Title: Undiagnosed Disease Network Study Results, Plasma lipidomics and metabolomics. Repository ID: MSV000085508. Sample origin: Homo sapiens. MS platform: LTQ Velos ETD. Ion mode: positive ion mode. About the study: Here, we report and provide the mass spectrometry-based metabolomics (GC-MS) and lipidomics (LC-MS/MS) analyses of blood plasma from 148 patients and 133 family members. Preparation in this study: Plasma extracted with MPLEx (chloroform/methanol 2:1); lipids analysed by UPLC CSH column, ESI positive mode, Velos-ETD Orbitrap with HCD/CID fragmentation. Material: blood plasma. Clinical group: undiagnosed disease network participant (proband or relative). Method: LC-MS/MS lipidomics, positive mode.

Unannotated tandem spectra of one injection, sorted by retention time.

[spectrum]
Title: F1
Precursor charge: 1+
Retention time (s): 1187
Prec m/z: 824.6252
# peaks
> 184.1277	4
> 544.2989	49
> 570.4706	5
> 765.5144	17
> 766.6747	100
> 792.6265	21

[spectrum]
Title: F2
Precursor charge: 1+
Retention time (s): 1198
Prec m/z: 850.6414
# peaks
> 183.9602	8
> 526.4293	4
> 544.3558	60
> 570.4485	6
> 577.6270	4
> 627.6351	59
> 667.5801	7
> 763.6902	9
> 765.7939	8
> 768.7030	9
> 790.7518	11
> 791.6090	67
> 792.6859	100
> 812.5740	4
> 815.6656	6
> 818.7665	33
> 832.8479	4
> 833.5956	4

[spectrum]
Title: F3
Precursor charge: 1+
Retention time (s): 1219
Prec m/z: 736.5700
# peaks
> 183.9815	100
> 184.9992	27
> 186.0015	11

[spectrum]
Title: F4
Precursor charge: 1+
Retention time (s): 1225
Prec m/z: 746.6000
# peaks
> 184.0762	100
> 185.0842	27
> 186.0542	9
> 703.5403	24

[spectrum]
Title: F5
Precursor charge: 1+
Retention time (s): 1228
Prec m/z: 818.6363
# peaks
> 184.1492	18
> 677.6977	3
> 759.6638	13
> 760.6894	100

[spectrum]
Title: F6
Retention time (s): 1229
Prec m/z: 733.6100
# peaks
> 184.0733	100
> 185.0771	27
> 186.0776	11

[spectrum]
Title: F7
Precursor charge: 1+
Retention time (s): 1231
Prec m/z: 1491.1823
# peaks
> 731.5889	49
> 732.5567	46
> 745.6757	3
> 746.6022	4
> 760.5664	77
> 761.5691	62
> 774.6036	9
> 775.5450	8
> 943.6434	100
> 944.6395	98

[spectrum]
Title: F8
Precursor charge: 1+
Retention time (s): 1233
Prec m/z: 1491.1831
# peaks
> 731.6710	48
> 745.6760	4
> 760.6295	72
> 774.6801	8
> 943.6638	100

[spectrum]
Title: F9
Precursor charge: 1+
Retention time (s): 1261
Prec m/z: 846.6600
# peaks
> 184.0499	14
> 787.5836	10
> 788.6399	100
> 808.6647	15
> 809.6913	4

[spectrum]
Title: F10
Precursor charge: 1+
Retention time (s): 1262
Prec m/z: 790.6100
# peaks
> 124.9998	4
> 184.0733	100
> 185.0770	42
> 186.0778	45
> 187.0813	9

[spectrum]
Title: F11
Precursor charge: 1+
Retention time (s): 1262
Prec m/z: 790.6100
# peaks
> 184.0902	100
> 185.0936	40
> 186.0815	45
> 187.1046	9

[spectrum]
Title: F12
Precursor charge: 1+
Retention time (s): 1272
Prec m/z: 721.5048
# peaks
> 184.1908	100
> 185.1801	12
> 255.2254	14
> 280.3470	43
> 281.2946	16
> 284.2840	12
> 434.4449	10
> 439.1633	10
> 453.3460	4
> 575.6158	6
> 578.5374	18
> 579.6425	11
> 597.5804	15
> 663.5337	6

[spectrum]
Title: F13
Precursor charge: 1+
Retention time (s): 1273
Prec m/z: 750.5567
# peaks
> 146.9819	9
> 184.0732	32
> 185.0774	5
> 439.2049	5
> 495.2658	67
> 551.3284	100
> 607.3913	57
> 626.5231	3
> 663.4539	12

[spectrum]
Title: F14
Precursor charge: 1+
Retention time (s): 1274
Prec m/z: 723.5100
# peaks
> 184.1115	7
> 280.2628	3
> 577.5099	4
> 599.5599	18
> 607.3789	5
> 625.5118	12
> 663.4126	43
> 664.4246	100
> 665.4628	4
> 705.5558	7

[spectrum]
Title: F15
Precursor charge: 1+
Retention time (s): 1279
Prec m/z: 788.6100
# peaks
> 184.0164	100
> 185.0102	20
> 186.0029	7

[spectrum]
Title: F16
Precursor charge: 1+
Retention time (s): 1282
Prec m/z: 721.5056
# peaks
> 184.0732	100
> 185.0770	26
> 186.0777	17

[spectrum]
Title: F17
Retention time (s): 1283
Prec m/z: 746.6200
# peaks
> 184.0945	43
> 185.0654	7
> 603.6166	9
> 604.6772	13
> 605.5990	100
> 728.6619	6

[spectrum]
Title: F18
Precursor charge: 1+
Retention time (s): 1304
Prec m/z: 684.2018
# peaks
> 149.0449	33
> 167.0557	6
> 207.0324	6
> 221.0845	49
> 223.0641	7
> 225.0430	35
> 239.0950	19
> 266.9994	7
> 281.0510	17
> 285.0098	22
> 299.0616	18
> 341.0180	100
> 355.0699	78
> 359.0283	99
> 400.9849	17
> 418.9955	6
> 429.0890	43
> 475.0041	8

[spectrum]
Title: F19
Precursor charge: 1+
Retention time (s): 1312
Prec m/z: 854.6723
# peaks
> 207.9979	6
> 611.5319	4
> 669.4479	4
> 696.5735	3
> 752.4963	4
> 794.6599	10
> 795.5559	19
> 796.6724	100
> 824.7268	3
> 836.6098	8
> 837.5963	4

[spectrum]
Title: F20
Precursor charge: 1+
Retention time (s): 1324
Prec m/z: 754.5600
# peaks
> 361.2101	14
> 362.2332	24
> 363.2596	15
> 392.2534	62
> 393.2645	100
> 394.2632	52
> 613.5388	82
> 736.5277	26

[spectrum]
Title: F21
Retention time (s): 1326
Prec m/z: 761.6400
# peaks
> 184.0211	100
> 185.0604	30
> 186.1259	14
> 743.6108	22

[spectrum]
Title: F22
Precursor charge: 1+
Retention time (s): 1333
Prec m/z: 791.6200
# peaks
> 124.9998	4
> 184.0732	100
> 185.0769	31
> 186.0777	20

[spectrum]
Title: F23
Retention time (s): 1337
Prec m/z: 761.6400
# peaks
> 184.0464	100
> 185.0331	33
> 186.0186	12
> 743.6333	21

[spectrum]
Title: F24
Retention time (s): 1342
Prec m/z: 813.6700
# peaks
> 184.0790	100
> 185.0811	27
> 186.1371	11
> 794.7759	6
> 795.7021	21

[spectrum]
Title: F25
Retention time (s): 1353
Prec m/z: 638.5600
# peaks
> 337.2116	10
> 338.2038	16
> 339.2062	20
> 340.2212	19
> 341.2994	12
> 602.6696	4
> 603.4954	100
> 620.6736	7
> 621.4755	96

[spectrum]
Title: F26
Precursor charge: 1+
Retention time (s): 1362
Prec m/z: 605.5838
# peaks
> 299.1891	75
> 300.1600	4
> 345.3269	4
> 346.2648	58
> 569.6149	4
> 570.5097	72
> 588.4825	100

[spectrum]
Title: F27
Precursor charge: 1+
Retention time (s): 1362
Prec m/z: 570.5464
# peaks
> 121.0183	3
> 122.9761	5
> 135.0598	11
> 137.0851	5
> 149.0668	7
> 163.1142	3
> 172.2007	4
> 207.1516	5
> 225.1689	49
> 254.2744	26
> 271.2899	8
> 272.2650	100
> 299.2358	46
> 328.3167	19
> 496.4955	9

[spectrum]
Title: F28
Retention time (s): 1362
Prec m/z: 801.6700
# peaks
> 184.0722	100
> 185.1004	20
> 186.1322	5
> 782.7139	6
> 783.7392	16

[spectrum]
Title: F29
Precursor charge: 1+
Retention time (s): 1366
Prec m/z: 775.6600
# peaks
> 184.0058	100
> 185.0086	32
> 186.0260	10
> 651.5795	4
> 756.7738	5
> 757.6446	22

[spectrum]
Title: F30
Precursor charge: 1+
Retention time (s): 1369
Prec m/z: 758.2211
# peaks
> 147.0657	5
> 149.0449	35
> 167.0556	7
> 184.0733	100
> 221.0845	26
> 225.0430	18
> 239.0952	10
> 281.0511	46
> 285.0096	9
> 299.0617	44
> 326.9653	6
> 341.0181	33
> 344.9764	12
> 355.0699	25
> 359.0285	35
> 415.0368	28
> 429.0891	8
> 598.5920	4
